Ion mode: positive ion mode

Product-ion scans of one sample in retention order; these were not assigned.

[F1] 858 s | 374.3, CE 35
240.3 = 84
301.4 = 53
306.0 = 59
306.9 = 68
319.3 = 162
327.2 = 62
329.3 = 50
336.3 = 713
337.4 = 367
338.3 = 55
355.4 = 214
356.4 = 263
357.1 = 999
358.0 = 959

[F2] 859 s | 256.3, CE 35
83.0 = 77
88.0 = 857
95.1 = 75
97.0 = 131
100.1 = 90
102.0 = 999
116.0 = 485
130.2 = 230
144.2 = 191
158.1 = 160
172.2 = 177
186.2 = 210
200.2 = 175
214.3 = 106

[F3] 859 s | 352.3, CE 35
317.3 = 47
334.6 = 72
335.3 = 999

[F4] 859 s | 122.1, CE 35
81.4 = 74
94.0 = 42
101.9 = 767
104.0 = 999

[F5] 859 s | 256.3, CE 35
83.1 = 81
88.0 = 944
97.1 = 76
100.1 = 85
102.1 = 999
116.1 = 455
130.1 = 237
135.2 = 59
144.1 = 180
158.2 = 175
172.1 = 147
186.1 = 155
200.3 = 157
214.2 = 82

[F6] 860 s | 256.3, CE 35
83.1 = 74
85.1 = 68
88.0 = 925
97.1 = 106
100.1 = 78
102.1 = 999
116.0 = 500
130.0 = 254
144.1 = 197
158.2 = 192
172.1 = 175
186.2 = 210
200.2 = 149
214.3 = 143

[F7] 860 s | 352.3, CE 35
317.3 = 47
334.5 = 73
335.3 = 999

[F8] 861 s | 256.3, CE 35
83.0 = 84
88.0 = 971
95.1 = 73
97.1 = 111
100.1 = 89
102.0 = 999
116.1 = 500
130.1 = 218
144.2 = 167
158.1 = 163
172.2 = 177
186.2 = 177
200.2 = 150
214.2 = 118

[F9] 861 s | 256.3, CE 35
83.1 = 73
88.0 = 998
97.1 = 93
100.1 = 83
102.1 = 999
116.1 = 417
121.1 = 59
130.2 = 205
144.2 = 166
158.1 = 158
172.2 = 176
186.2 = 202
200.2 = 173
214.3 = 101

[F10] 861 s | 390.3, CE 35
319.3 = 48
336.3 = 999
354.3 = 422
372.2 = 205

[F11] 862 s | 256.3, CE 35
82.9 = 85
88.0 = 999
95.1 = 71
97.1 = 100
100.1 = 114
102.2 = 975
116.1 = 455
130.1 = 220
144.2 = 148
158.2 = 189
172.2 = 228
186.3 = 209
200.2 = 172
214.2 = 122

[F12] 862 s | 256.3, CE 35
83.1 = 78
88.0 = 921
97.2 = 72
100.2 = 75
102.1 = 999
116.1 = 468
130.2 = 220
135.1 = 61
144.2 = 188
158.2 = 147
172.2 = 184
186.3 = 197
200.3 = 186
214.2 = 121
